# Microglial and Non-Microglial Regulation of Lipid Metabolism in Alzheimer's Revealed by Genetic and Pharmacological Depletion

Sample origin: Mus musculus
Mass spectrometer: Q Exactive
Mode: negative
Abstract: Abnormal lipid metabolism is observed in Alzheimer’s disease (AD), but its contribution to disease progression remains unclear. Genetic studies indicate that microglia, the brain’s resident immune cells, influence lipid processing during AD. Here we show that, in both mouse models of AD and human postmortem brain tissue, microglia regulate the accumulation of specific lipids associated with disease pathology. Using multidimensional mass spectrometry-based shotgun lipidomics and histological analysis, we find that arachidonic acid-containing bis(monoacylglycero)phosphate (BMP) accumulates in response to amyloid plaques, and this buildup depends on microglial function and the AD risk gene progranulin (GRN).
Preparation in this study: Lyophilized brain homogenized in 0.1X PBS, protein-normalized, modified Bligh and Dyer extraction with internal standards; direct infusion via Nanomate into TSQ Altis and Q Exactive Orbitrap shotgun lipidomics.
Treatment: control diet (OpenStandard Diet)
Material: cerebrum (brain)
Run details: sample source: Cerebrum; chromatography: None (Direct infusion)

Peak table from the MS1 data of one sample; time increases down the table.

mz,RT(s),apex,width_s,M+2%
785.488,169,1.8e4,8,-
640.558,169,1.8e4,5,-
586.474,169,1.6e4,5,-
761.949,169,1.5e4,5,-
842.503,169,1.4e4,7,-
919.835,169,3.2e4,6,-
762.998,169,3.1e4,5,-
695.462,169,2.8e4,9,-
820.947,169,2.5e4,40,-
825.452,169,2.4e4,6,-
613.502,169,2.3e4,15,-
744.951,169,2.2e4,14,-
634.335,169,2.0e4,7,-
647.463,169,2.0e4,11,-
993.925,169,1.8e4,7,-
655.549,169,1.7e4,6,-
639.591,169,1.6e4,5,-
713.491,170,3.1e4,11,-
623.524,170,2.2e4,12,-
722.970,171,2.2e4,7,-
771.475,171,2.0e4,5,-
596.469,171,1.4e4,4,-
694.356,171,2.7e4,8,-
700.498,171,1.8e4,12,-
785.550,171,1.7e4,4,-
758.387,171,1.6e4,5,-
604.313,172,2.2e4,9,-
944.540,172,1.7e4,3,-
733.413,172,1.4e4,4,-
733.706,172,2.8e4,4,-
834.567,172,2.7e4,9,-
892.531,172,2.2e4,15,-
563.502,172,2.0e4,10,-
581.424,172,2.0e4,14,-
626.542,172,1.8e4,15,-
697.596,172,1.7e4,10,-
780.527,172,1.7e4,4,-
894.941,172,1.6e4,4,-
569.455,172,1.5e4,4,-
563.118,172,1.5e4,8,-
558.459,172,1.5e4,4,-
573.329,172,1.5e4,4,-
714.497,172,1.4e4,4,-
577.372,172,1.4e4,4,-
651.133,173,2.8e4,11,-
603.249,173,2.3e4,16,-
802.956,173,2.3e4,6,-
585.508,173,2.1e4,24,-
563.333,173,2.0e4,10,-
876.584,173,2.0e4,7,-
834.946,173,1.8e4,5,-
593.285,173,1.6e4,4,-
739.169,173,1.4e4,3,-
694.677,173,1.4e4,3,-
746.486,173,1.3e4,3,-
758.531,173,2.4e4,5,-
827.941,173,2.4e4,29,-
569.403,173,2.3e4,12,-
880.510,173,1.9e4,3,-
690.586,173,1.6e4,3,-
691.526,173,1.5e4,6,-
651.405,173,1.5e4,3,-
966.849,174,2.6e4,27,-
690.943,174,2.5e4,12,-
644.957,174,1.7e4,7,-
584.474,174,1.6e4,6,-
917.852,174,2.4e4,24,-
751.896,175,2.5e4,2,-
801.892,175,2.1e4,3,-
624.977,175,3.3e4,4,-
580.962,175,3.1e4,9,-
704.958,175,2.8e4,20,-
768.897,175,2.2e4,2,-
590.950,176,2.7e4,8,-
553.968,176,1.8e4,2,-
620.974,176,2.8e4,3,-
850.115,176,2.4e4,3,-
559.179,177,3.1e4,4,-
795.892,177,2.7e4,4,-
614.887,177,2.7e4,3,-
601.226,177,2.6e4,3,-
790.999,177,2.2e4,3,-
557.200,177,2.2e4,3,-
573.194,177,2.1e4,4,-
788.907,177,2.0e4,4,-
600.988,177,1.9e4,3,-
569.272,177,1.8e4,4,-
598.952,177,1.7e4,4,-
723.108,177,3.3e4,4,-
649.166,177,3.2e4,5,-
559.288,177,3.1e4,3,-
976.012,177,2.9e4,3,-
578.890,177,2.8e4,4,-
571.252,177,2.7e4,4,-
721.187,177,2.6e4,5,-
619.155,177,2.6e4,4,-
593.127,177,2.5e4,10,-
557.103,177,2.3e4,4,-
709.129,177,2.3e4,3,-
835.197,177,2.2e4,3,-
765.155,177,1.9e4,3,-
597.231,177,1.9e4,3,-
575.210,177,1.7e4,3,-
573.231,177,1.6e4,4,-
693.133,178,2.8e4,4,-
570.304,178,2.2e4,3,-
625.130,178,2.1e4,5,-
751.140,178,2.1e4,3,-
677.161,178,1.8e4,3,-
763.063,178,3.2e4,4,-
708.116,178,3.2e4,5,-
695.208,178,3.1e4,4,-
751.234,178,3.1e4,5,-
735.239,178,3.0e4,7,-
566.148,178,2.8e4,5,-
693.156,178,2.6e4,4,-
655.177,178,2.6e4,4,-
693.228,178,2.6e4,3,-
707.172,178,2.4e4,5,-
615.241,178,2.2e4,3,-
677.093,178,2.1e4,3,-
663.182,178,2.0e4,5,-
571.110,179,3.2e4,7,-
683.171,180,3.2e4,5,-
601.121,180,3.0e4,8,-
725.218,180,2.0e4,3,-
709.223,180,2.8e4,5,-
652.148,180,2.7e4,4,-
807.369,180,2.6e4,5,-
678.463,180,2.5e4,4,-
888.479,180,2.5e4,7,-
712.483,180,2.3e4,4,-
626.542,180,2.1e4,6,-
633.330,180,1.8e4,4,-
695.462,180,1.7e4,8,-
553.445,180,1.7e4,4,-
973.549,183,1.9e4,4,-
776.506,183,3.4e4,29,-
597.544,183,3.3e4,15,-
655.140,183,2.1e4,5,-
863.607,183,1.7e4,5,-
686.519,183,1.6e4,11,-
841.499,184,3.3e4,17,-
835.585,184,2.9e4,29,-
659.944,184,2.6e4,11,-
729.455,184,2.5e4,12,-
734.970,184,2.4e4,23,-
795.515,184,2.4e4,4,-
644.385,184,2.4e4,31,-
861.592,184,2.2e4,5,-
850.548,184,2.0e4,16,-
774.496,184,2.0e4,10,-
880.508,184,1.7e4,7,-
557.419,184,1.6e4,6,-
644.957,184,1.6e4,10,-
940.827,184,1.6e4,3,-
911.558,184,1.4e4,4,-
751.679,184,1.7e4,4,-
689.393,184,1.6e4,9,-
843.592,184,1.4e4,5,-
551.502,184,1.3e4,4,-
728.557,185,3.2e4,19,-
780.528,185,2.8e4,4,-
759.977,185,2.0e4,7,-
936.838,185,1.9e4,10,-
769.632,185,1.4e4,6,-
642.944,185,3.3e4,4,-
786.563,185,2.0e4,5,-
581.476,185,1.8e4,10,-
672.505,185,1.8e4,9,-
711.475,185,1.7e4,8,-
569.455,185,1.6e4,6,-
690.942,186,2.4e4,12,-
928.698,186,2.1e4,7,-
585.507,186,2.1e4,7,-
734.469,186,2.1e4,11,-
894.941,186,2.1e4,4,-
562.380,186,2.1e4,7,-
777.561,186,2.0e4,5,-
876.584,186,2.0e4,4,-
736.948,186,1.9e4,8,-
639.591,186,1.8e4,6,-
709.941,186,1.8e4,6,-
908.923,186,1.6e4,4,-
821.543,187,1.8e4,9,-
722.467,187,1.3e4,4,-
602.426,187,2.1e4,17,-
830.589,187,1.7e4,6,-
593.407,187,1.5e4,6,-
784.483,188,2.1e4,8,-
771.953,188,1.7e4,3,-
772.395,188,1.7e4,5,-
651.133,188,2.2e4,17,-
886.938,188,1.9e4,8,-
993.925,188,1.8e4,13,-
551.502,189,1.6e4,5,-
600.255,189,1.6e4,3,-
765.431,189,1.6e4,8,-
651.405,189,1.4e4,3,-
661.543,189,1.3e4,4,-
724.498,190,3.0e4,18,-
937.938,190,2.8e4,57,-
834.485,190,2.7e4,24,-
782.495,190,2.6e4,26,-
639.591,190,2.6e4,21,-
789.475,190,2.5e4,10,-
678.402,190,2.3e4,5,-
887.608,190,2.1e4,19,-
795.515,190,2.1e4,9,-
844.604,190,1.7e4,4,-
758.386,190,1.7e4,17,-
557.440,190,1.7e4,13,-
826.568,190,1.5e4,5,-
762.999,191,2.2e4,16,-
892.531,191,1.9e4,20,-
758.531,191,1.9e4,12,-
862.554,191,1.8e4,16,-
563.502,191,1.5e4,8,-
829.550,191,1.3e4,7,-
795.571,191,1.3e4,5,-
765.695,192,2.5e4,26,-
807.548,192,2.0e4,12,-
861.592,192,1.8e4,5,-
876.584,192,1.7e4,9,-
651.555,192,1.7e4,7,-
721.335,192,1.6e4,4,-
738.667,192,1.5e4,6,-
613.502,193,2.6e4,29,-
740.382,193,2.5e4,13,-
597.435,193,2.2e4,6,-
808.568,193,2.0e4,24,-
583.492,193,2.0e4,27,-
581.423,193,1.9e4,20,-
851.524,193,1.9e4,20,-
651.386,193,1.7e4,4,-
717.614,193,1.7e4,6,-
826.514,193,1.7e4,5,-
897.208,193,1.6e4,9,-
573.328,193,1.6e4,20,-
837.944,193,1.5e4,3,-
966.849,193,2.4e4,35,-
802.557,193,2.3e4,32,-
693.562,193,1.5e4,3,-
958.790,193,1.3e4,4,-
780.528,194,2.1e4,6,-
664.425,194,1.7e4,19,-
613.301,194,1.5e4,4,-
902.836,194,1.3e4,5,-
724.430,195,2.3e4,14,-
594.961,195,3.2e4,4,-
927.934,195,3.0e4,20,-
665.438,195,2.8e4,29,-
751.503,195,2.7e4,32,-
734.469,195,2.7e4,10,-
713.993,195,2.6e4,11,-
871.947,195,2.6e4,37,-
882.847,195,2.6e4,32,-
595.492,195,2.6e4,16,-
562.381,195,2.5e4,9,-
784.484,195,2.4e4,14,-
958.919,195,2.4e4,25,-
577.372,195,2.2e4,16,-
774.495,195,2.2e4,6,-
586.475,195,2.1e4,20,-
557.419,195,2.1e4,19,-
861.942,195,2.0e4,22,-
712.369,195,1.6e4,3,-
609.507,195,1.6e4,5,-
808.929,195,1.6e4,4,-
579.533,195,1.5e4,5,-
583.419,195,1.4e4,5,-
555.524,195,1.4e4,6,-
772.395,195,1.3e4,6,-
716.520,196,3.0e4,30,-
690.586,196,2.9e4,29,-
738.958,196,2.8e4,22,-
557.334,196,2.8e4,12,-
821.514,196,2.6e4,21,-
593.549,196,2.5e4,6,-
863.608,196,2.4e4,14,-
623.524,196,2.3e4,30,-
815.561,196,2.3e4,33,-
769.633,196,2.2e4,10,-
768.544,196,2.2e4,19,-
838.539,196,2.1e4,19,-
940.827,196,2.0e4,7,-
709.941,196,2.0e4,7,-
723.514,196,1.9e4,12,-
680.361,196,1.9e4,15,-
558.459,196,1.8e4,10,-
702.963,196,1.8e4,15,-
786.563,196,1.7e4,18,-
590.949,196,1.7e4,15,-
684.539,196,2.7e4,20,-
900.857,196,2.4e4,19,-
620.918,196,2.3e4,15,-
861.231,196,2.1e4,27,-
691.526,196,2.1e4,23,-
744.951,196,1.9e4,19,-
728.009,197,3.3e4,21,-
971.940,197,2.7e4,8,-
571.435,197,2.4e4,24,-
750.480,197,2.3e4,29,-
710.467,197,2.0e4,12,-
695.462,197,1.9e4,19,-
593.406,197,1.7e4,7,-
553.445,197,1.6e4,23,-
725.936,197,1.5e4,3,-
588.505,197,1.5e4,4,-
975.832,197,1.5e4,4,-
689.393,197,1.4e4,7,-
700.498,197,1.3e4,3,-
712.463,198,1.6e4,8,-
888.848,198,2.6e4,26,-
771.475,198,1.1e4,4,-
644.957,199,1.5e4,12,-
795.515,200,2.3e4,12,-
764.756,200,2.0e4,17,-
584.474,200,2.0e4,14,-
850.548,200,1.7e4,5,-
611.587,200,1.6e4,14,-
781.531,200,1.6e4,3,-
694.677,200,2.3e4,26,-
920.940,201,2.2e4,26,-
624.278,201,3.4e4,8,-
984.823,201,2.9e4,14,-
610.955,201,2.9e4,28,-
742.938,201,2.7e4,32,-
597.571,201,2.5e4,28,-
758.495,201,1.7e4,8,-
829.550,201,1.6e4,7,-
908.923,201,1.6e4,5,-
942.805,202,3.1e4,18,-
739.169,202,2.9e4,33,-
678.463,202,2.7e4,6,-
894.942,202,2.6e4,5,-
736.725,202,2.6e4,28,-
834.567,202,2.4e4,22,-
564.342,202,2.4e4,13,-
861.592,202,2.1e4,3,-
600.510,202,2.1e4,5,-
696.620,202,2.0e4,7,-
650.615,202,1.9e4,20,-
782.432,202,1.9e4,6,-
785.550,202,1.9e4,9,-
729.455,202,1.9e4,5,-
779.711,202,1.9e4,3,-
586.494,202,1.8e4,4,-
607.565,202,1.8e4,9,-
579.533,202,1.8e4,4,-
758.531,202,1.8e4,8,-
884.610,202,1.7e4,9,-
669.565,202,1.5e4,7,-
720.953,202,1.4e4,4,-
597.508,202,2.7e4,30,-
654.574,202,2.2e4,29,-
733.705,203,2.8e4,24,-
708.693,203,2.7e4,10,-
611.523,203,2.6e4,13,-
724.430,203,2.5e4,11,-
635.595,203,1.9e4,4,-
826.567,203,1.9e4,3,-
682.604,204,3.4e4,7,-
749.736,204,3.1e4,20,-
639.618,204,3.1e4,30,-
805.518,204,2.7e4,25,-
705.674,204,2.5e4,10,-
551.502,204,2.3e4,17,-
888.479,204,2.2e4,21,-
751.679,204,2.1e4,21,-
724.498,204,2.0e4,9,-
661.543,204,1.5e4,4,-
678.646,204,1.4e4,6,-
721.705,204,3.2e4,10,-
613.539,204,2.4e4,7,-
789.475,204,2.3e4,12,-
802.956,204,2.3e4,30,-
704.302,204,2.3e4,27,-
718.464,204,2.2e4,23,-
668.589,204,2.2e4,5,-
844.604,204,2.1e4,3,-
703.192,204,2.1e4,7,-
777.768,204,1.9e4,17,-
585.508,204,1.9e4,10,-
555.388,204,1.9e4,7,-
793.726,204,1.7e4,7,-
609.507,204,1.6e4,7,-
675.940,204,1.6e4,3,-
856.928,204,1.5e4,7,-
667.622,204,1.4e4,7,-
789.526,204,1.3e4,7,-
602.426,205,1.7e4,12,-
559.361,205,1.7e4,5,-
787.394,205,1.7e4,9,-
907.531,205,1.6e4,7,-
709.941,205,1.6e4,4,-
790.937,205,1.5e4,9,-
780.527,205,2.1e4,6,-
567.497,206,1.5e4,6,-
725.936,206,1.5e4,12,-
